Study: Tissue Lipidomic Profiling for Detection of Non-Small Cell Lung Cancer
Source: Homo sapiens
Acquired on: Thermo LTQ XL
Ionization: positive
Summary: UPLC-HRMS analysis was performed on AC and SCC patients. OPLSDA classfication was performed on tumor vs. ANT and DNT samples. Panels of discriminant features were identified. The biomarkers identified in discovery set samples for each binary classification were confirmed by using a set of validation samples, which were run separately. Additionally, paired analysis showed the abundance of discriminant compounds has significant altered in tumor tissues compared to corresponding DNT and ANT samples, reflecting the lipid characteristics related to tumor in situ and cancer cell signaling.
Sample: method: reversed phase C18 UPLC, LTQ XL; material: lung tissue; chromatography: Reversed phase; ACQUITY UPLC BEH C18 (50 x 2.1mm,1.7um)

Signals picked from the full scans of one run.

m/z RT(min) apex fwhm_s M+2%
764.527 6.54 3.5e5 13 -
833.592 6.60 2.7e5 14 3
765.530 6.60 1.4e5 12 -
714.510 6.60 8.0e4 13 -
768.559 6.62 7.2e5 11 8
718.542 6.63 3.1e5 22 -
102.128 6.67 1.6e5 19 -
1194.826 6.74 1.3e6 10 31
102.128 6.74 1.3e5 15 -
794.572 6.74 9.2e4 12 -
132.760 6.74 7.9e4 9 -
132.872 6.74 6.4e4 9 -
852.565 6.75 7.1e5 17 -
544.459 6.75 3.8e5 10 3
878.580 6.75 3.1e5 15 8
430.382 6.79 1.4e5 10 3
719.574 6.81 9.5e5 12 6
772.531 6.81 9.8e4 9 -
790.579 6.84 2.1e5 11 7
744.559 6.93 2.0e6 13 9
740.527 6.93 5.1e5 13 6
730.543 6.93 4.2e5 15 5
760.515 6.93 9.8e4 22 7
806.575 6.94 8.5e6 12 -
832.589 7.04 1.1e6 13 10
858.605 7.04 3.9e5 11 9
770.574 7.04 2.9e5 14 6
102.128 7.04 1.5e5 11 -
764.548 7.04 7.6e4 11 -
792.595 7.09 4.8e5 13 7
102.128 7.15 1.4e5 8 -
391.286 7.15 6.1e4 41 -
510.490 7.17 1.8e5 8 3
750.567 7.22 5.6e4 8 4
725.557 7.27 8.7e4 12 -
706.571 7.30 9.8e4 7 -
703.580 7.34 2.7e7 17 11
706.542 7.34 8.7e6 14 8
1406.152 7.34 1.5e6 8 28
1409.114 7.34 9.2e5 8 26
1412.075 7.34 1.2e5 9 36
156.242 7.34 7.0e4 8 -
704.608 7.34 6.8e4 16 68
748.530 7.38 2.6e5 15 10
706.581 7.38 1.5e5 12 -
703.614 7.38 1.3e5 12 16
703.540 7.40 7.6e4 11 -
703.623 7.41 6.4e4 17 -
764.526 7.44 2.6e5 13 6
1488.108 7.44 2.4e5 9 42
1435.125 7.44 1.5e5 9 43
1438.090 7.44 5.6e4 11 45
1485.146 7.46 8.8e5 8 35
782.533 7.49 1.4e5 14 -
782.575 7.52 3.2e7 15 13
716.570 7.52 7.7e4 13 -
722.515 7.53 1.3e5 13 -
790.539 7.53 1.2e5 15 13
173.797 7.53 9.0e4 9 -
173.908 7.53 8.4e4 9 -
782.507 7.55 9.7e4 8 14
782.644 7.55 8.8e4 12 15
782.541 7.56 2.2e5 13 12
782.615 7.56 2.0e5 4 -
804.552 7.58 7.2e4 16 -
782.511 7.61 6.4e4 7 -
808.589 7.64 1.1e7 15 13
729.595 7.64 3.6e5 13 -
783.553 7.64 6.9e4 6 -
732.585 7.64 6.4e4 16 -
732.559 7.71 1.1e7 22 11
790.577 7.71 4.1e5 8 8
102.128 7.71 6.1e4 8 -
1464.104 7.73 1.2e5 11 37
928.593 7.73 7.0e4 9 -
1490.123 7.77 5.1e5 8 34
834.605 7.80 1.5e6 12 8
758.528 7.80 1.1e5 3 -
780.552 7.80 8.8e4 20 -
758.645 7.85 1.0e5 18 11
758.490 7.85 6.7e4 14 -
758.474 7.86 7.0e4 17 17
758.656 7.86 6.4e4 14 17
758.681 7.86 6.3e4 19 16
758.482 7.88 6.4e4 19 18
168.463 7.89 3.6e5 12 -
168.574 7.89 3.3e5 13 -
168.686 7.89 1.2e5 11 -
189.646 7.89 6.1e4 21 -
758.575 7.91 4.8e7 20 12
759.627 7.91 5.7e4 12 -
758.671 7.94 6.1e4 19 -
758.599 7.95 2.6e5 18 -
759.544 7.95 1.2e5 18 -
759.613 7.95 7.9e4 10 -
758.498 7.97 7.3e4 19 -
784.622 7.98 9.8e4 6 -
171.354 7.98 9.3e4 9 -
171.465 8.03 1.0e5 8 -
784.589 8.04 1.7e7 15 13
1498.090 8.04 3.8e5 10 -
700.575 8.04 1.3e5 13 -
740.527 8.07 2.3e6 13 7
784.626 8.07 1.0e5 9 15
784.550 8.07 7.8e4 18 -
836.546 8.09 1.7e5 22 10
758.613 8.12 5.9e4 4 -
766.543 8.13 2.9e6 14 8
818.608 8.18 2.3e5 14 -
855.580 8.18 6.8e4 20 -
100.512 8.19 1.3e5 4 -
705.595 8.22 6.9e6 15 10
854.578 8.22 1.5e5 19 -
810.605 8.27 3.8e6 16 10
100.512 8.27 2.2e5 19 -
860.618 8.27 8.3e4 11 12
796.586 8.27 6.4e4 13 12
690.547 8.29 4.0e5 12 5
100.512 8.29 1.8e5 4 -
100.624 8.29 1.1e5 21 -
904.597 8.30 3.7e6 22 12
748.533 8.30 2.7e6 15 8
808.589 8.30 9.8e5 15 -
612.183 8.32 5.8e4 12 18
610.187 8.38 3.6e5 13 -
766.579 8.40 5.6e6 17 11
792.556 8.40 6.5e4 16 -
774.547 8.41 3.2e5 13 8
784.557 8.41 6.2e4 6 -
720.558 8.46 5.0e6 16 -
786.595 8.46 1.4e6 18 1
719.600 8.47 6.2e4 16 -
716.528 8.52 1.9e6 16 6
717.595 8.52 1.3e6 16 -
792.594 8.52 9.3e5 18 7
722.564 8.52 4.7e5 16 -
742.543 8.58 2.5e6 15 -
838.561 8.63 6.9e4 26 -
814.551 8.63 6.7e4 25 -
744.548 8.64 2.2e5 14 6
822.602 8.64 7.9e4 13 11
746.574 8.67 2.4e6 17 9
796.590 8.67 1.9e6 12 9
812.548 8.67 9.5e5 27 -
716.562 8.67 2.9e5 13 -
692.562 8.67 2.2e5 11 5
880.596 8.69 6.3e5 20 -
762.532 8.69 2.9e5 28 -
102.128 8.69 8.3e4 29 -
886.635 8.71 1.8e5 12 -
818.607 8.71 5.8e4 14 -
836.620 8.79 5.1e5 17 8
718.578 8.82 1.6e5 25 8
794.611 8.83 6.2e6 16 13
768.595 8.83 5.1e6 17 12
744.584 8.85 1.2e5 10 -
680.484 8.91 3.9e6 15 10
742.579 8.91 1.9e6 15 -
663.457 8.91 7.1e5 14 5
1342.935 8.91 6.1e5 8 29
708.514 8.91 7.0e4 10 -
788.548 8.93 6.4e5 38 7
121.122 8.93 1.0e5 62 -
766.542 8.93 8.3e4 15 -
121.122 9.00 9.8e4 24 -
820.624 9.02 1.8e5 26 -
772.589 9.05 2.3e6 18 10
724.532 9.07 1.0e7 19 11
1448.057 9.07 1.4e6 13 32
1496.110 9.07 9.0e4 11 47
821.627 9.07 7.6e4 27 -
160.898 9.08 7.2e4 11 -
161.009 9.08 7.0e4 6 -
810.605 9.16 3.2e6 20 12
834.606 9.16 2.1e6 18 -
1474.072 9.16 6.7e5 13 33
798.603 9.16 9.4e4 21 -
750.547 9.17 3.6e6 19 11
768.557 9.17 1.8e5 16 -
836.619 9.24 8.3e5 17 -
837.623 9.28 3.4e5 15 3
744.595 9.30 1.7e6 18 8
770.610 9.30 1.3e6 16 -
754.541 9.30 1.2e5 14 8
792.592 9.30 5.7e4 14 -
906.612 9.35 3.6e5 17 -
772.613 9.35 1.1e5 14 3
384.349 9.37 1.5e5 17 -
776.563 9.44 4.5e5 13 7
768.594 9.44 3.7e5 12 -
520.511 9.44 1.8e5 10 4
862.635 9.44 1.3e5 23 11
102.128 9.44 1.1e5 12 -
560.503 9.44 1.1e5 9 4
719.610 9.44 9.8e4 11 6
538.522 9.45 2.8e6 11 7
1076.038 9.45 4.3e5 6 16
1098.018 9.45 1.7e5 7 19
726.548 9.50 1.7e5 18 -
704.563 9.50 1.3e5 10 7
700.532 9.55 8.1e5 13 5
756.553 9.55 8.7e4 13 -
814.561 9.56 2.1e5 17 -
734.526 9.58 8.4e4 8 -
734.634 9.58 7.2e4 8 -
798.602 9.58 5.6e4 15 -
734.605 9.61 2.4e5 18 11
163.241 9.61 1.9e5 5 -
815.564 9.61 8.1e4 16 -
1468.141 9.63 3.9e6 10 36
163.130 9.63 2.3e5 10 -
1434.095 9.63 1.6e5 12 39
734.478 9.63 5.9e4 10 -
734.553 9.64 4.0e5 11 -
734.542 9.64 2.4e5 8 9
735.600 9.64 1.4e5 5 -
163.241 9.66 1.8e5 5 -
734.575 9.68 4.3e7 18 11
166.020 9.68 1.7e5 4 -
1494.157 9.70 3.2e6 14 32
166.132 9.70 1.4e5 11 -
792.555 9.70 1.4e5 18 9
1460.109 9.70 9.3e4 15 37
1465.172 9.70 9.1e4 12 34
166.020 9.74 1.5e5 7 -
760.543 9.74 7.4e4 7 -
734.610 9.77 1.1e5 7 11
731.612 9.79 2.3e6 20 -
760.555 9.79 1.7e5 21 -
734.526 9.79 6.3e4 9 -
760.623 9.82 2.2e5 17 13
760.658 9.82 7.5e4 19 -
761.558 9.83 7.9e4 16 -
760.523 9.83 7.0e4 17 15
760.665 9.83 6.2e4 9 -
733.618 9.85 1.1e5 19 -
760.590 9.86 3.4e7 23 12
168.911 9.86 6.0e4 12 -
810.605 9.92 1.7e7 20 -
760.649 9.92 8.8e4 13 14
836.619 9.94 3.6e5 22 12
761.618 9.94 1.1e5 23 -
283.754 9.94 5.6e4 21 -
810.637 9.95 1.2e5 13 17
810.568 10.03 9.7e4 21 -
794.572 10.03 5.7e4 15 -
782.570 10.03 5.7e4 23 -
784.644 10.04 1.7e5 15 -
760.641 10.04 5.6e4 4 -
757.626 10.10 1.8e5 12 -
809.657 10.12 5.5e5 11 -
783.641 10.12 4.4e5 14 -
750.548 10.12 4.2e5 12 5
794.608 10.13 2.9e5 10 -
795.610 10.18 1.1e5 10 -
384.348 10.18 7.5e4 10 -
726.547 10.20 3.9e5 14 5
812.614 10.21 2.5e6 35 8
786.566 10.21 8.0e4 7 -
809.586 10.29 5.9e4 21 -
786.629 10.31 2.9e5 16 12
786.575 10.31 2.3e5 20 -
174.804 10.31 8.5e4 5 -
174.692 10.34 9.9e4 7 -
786.532 10.34 6.2e4 14 -
787.566 10.34 6.0e4 16 -
786.553 10.37 7.2e4 16 17
808.583 10.40 1.1e5 24 -
786.605 10.43 3.3e7 22 13
738.546 10.43 4.2e5 15 8
840.577 10.44 1.9e5 36 11
786.542 10.46 7.5e4 19 15
786.642 10.47 1.6e5 19 14
786.562 10.47 1.3e5 14 -
786.671 10.47 9.3e4 23 10
786.533 10.47 7.8e4 6 14
787.580 10.49 1.1e5 5 -
786.681 10.49 6.3e4 17 -
718.542 10.52 1.9e6 20 6
684.206 10.52 5.9e5 19 27
810.657 10.52 1.6e5 20 -
121.122 10.52 1.1e5 54 -
748.589 10.59 7.3e5 21 6
1486.090 10.59 1.9e5 14 49
768.559 10.61 6.6e6 21 12
809.655 10.61 3.1e5 20 -
794.570 10.63 1.5e5 20 9
820.622 10.63 6.2e4 18 -
796.625 10.72 8.3e5 16 8
746.564 10.72 1.2e5 16 -
822.640 10.75 2.9e5 14 9
882.610 10.77 2.2e5 16 7
102.128 10.82 1.2e5 13 -
121.122 10.82 9.9e4 6 -
733.626 10.84 6.7e5 20 7
719.582 10.90 2.1e6 23 -
776.563 10.90 7.0e5 16 6
836.619 10.90 1.9e5 19 3
718.579 10.95 4.8e6 23 -
720.584 10.95 5.1e5 21 -
754.568 10.97 1.5e5 17 2
752.563 11.02 1.6e6 20 -
746.598 11.02 8.5e4 14 -
794.609 11.03 4.8e5 20 -
812.621 11.11 7.1e6 20 14
744.560 11.11 2.2e6 20 8
748.589 11.11 1.4e6 20 7
744.591 11.11 1.2e6 20 -
778.578 11.11 2.1e5 18 -
785.656 11.16 1.0e5 15 -
779.581 11.18 7.4e4 19 -
838.634 11.22 2.4e5 19 9
745.623 11.22 1.9e5 15 -
790.564 11.29 3.8e6 42 11
774.605 11.29 1.5e6 19 9
824.618 11.29 9.3e4 16 -
634.543 11.30 6.0e5 18 5
797.655 11.30 1.1e5 17 10
816.576 11.35 7.2e4 48 -
720.594 11.40 3.8e6 22 11
660.559 11.40 3.8e5 22 6
746.610 11.43 5.0e6 24 11
829.681 11.43 1.0e5 19 8
796.625 11.57 1.0e6 20 -
822.639 11.57 1.1e5 20 10
102.128 11.58 1.2e5 16 -
770.608 11.60 9.3e4 20 -
772.625 11.64 4.7e5 22 7
798.630 11.65 8.7e4 17 -
794.572 11.69 6.6e4 17 -
848.655 11.81 1.4e5 17 10
102.128 11.81 1.3e5 10 -
676.530 11.81 6.6e4 15 6
770.573 11.83 6.8e5 16 7
800.619 11.83 2.1e5 16 7
121.122 11.83 1.1e5 42 -
753.566 11.90 1.9e6 19 2
779.580 11.90 1.1e5 17 -
121.122 11.93 1.0e5 5 -
752.563 11.95 4.0e6 19 -
702.547 11.95 2.5e6 21 9
838.637 11.95 2.0e6 20 12
778.578 11.95 2.6e5 19 -
1454.101 11.95 2.0e5 12 40
102.128 11.95 1.0e5 7 -
610.543 12.06 1.2e6 22 6
102.128 12.06 1.1e5 6 -
102.128 12.12 1.3e5 6 -
615.498 12.12 1.2e5 20 -
636.559 12.13 9.3e5 17 6
728.563 12.13 5.1e5 21 6
121.122 12.13 1.1e5 13 -
732.556 12.13 5.7e4 20 -
102.128 12.19 1.6e5 3 -
641.513 12.19 7.2e4 16 -
384.349 12.21 2.6e5 84 2
102.128 12.22 1.5e5 8 -
102.128 12.30 1.8e5 6 -
391.285 12.34 7.5e4 40 -
279.160 12.34 6.1e4 37 -
102.128 12.39 1.7e5 15 -
754.578 12.43 1.1e5 18 6
662.574 12.45 5.8e4 15 5
566.553 12.53 3.1e5 15 4
785.658 12.55 4.4e5 19 7
121.122 12.62 9.9e4 34 -
762.606 12.64 5.3e6 20 12
796.588 12.72 3.5e5 15 7
759.643 12.79 1.8e6 22 8
791.628 12.82 1.6e5 22 2
788.622 12.90 9.1e6 24 13
811.673 12.90 7.8e6 24 14
121.122 12.98 9.9e4 9 -
121.122 13.03 9.5e4 4 -
785.659 13.12 5.2e5 23 7
102.128 13.12 1.4e5 3 -
121.122 13.12 9.9e4 11 -
814.636 13.14 6.1e5 26 -
102.128 13.17 1.3e5 6 -
815.639 13.21 2.7e5 28 -
102.128 13.21 1.5e5 9 -
102.128 13.28 1.7e5 11 -
102.128 13.39 2.1e5 40 -
279.160 13.39 7.1e4 88 -
837.687 13.39 6.8e4 27 -
565.569 13.48 1.1e5 21 4
121.122 13.48 8.7e4 13 -
758.226 13.68 6.5e5 22 60
598.580 13.68 4.8e5 20 5
662.575 13.68 1.2e5 19 5
121.122 13.68 9.4e4 11 -
746.575 13.74 2.0e6 22 11
1492.139 13.74 1.1e5 16 34
121.122 13.82 8.9e4 8 -
808.669 13.88 6.5e4 13 10
787.672 13.89 6.0e4 16 9
824.656 13.91 5.9e4 15 11
646.580 14.01 1.1e5 16 6
384.349 14.05 3.8e5 60 -
391.286 14.05 9.4e4 86 -
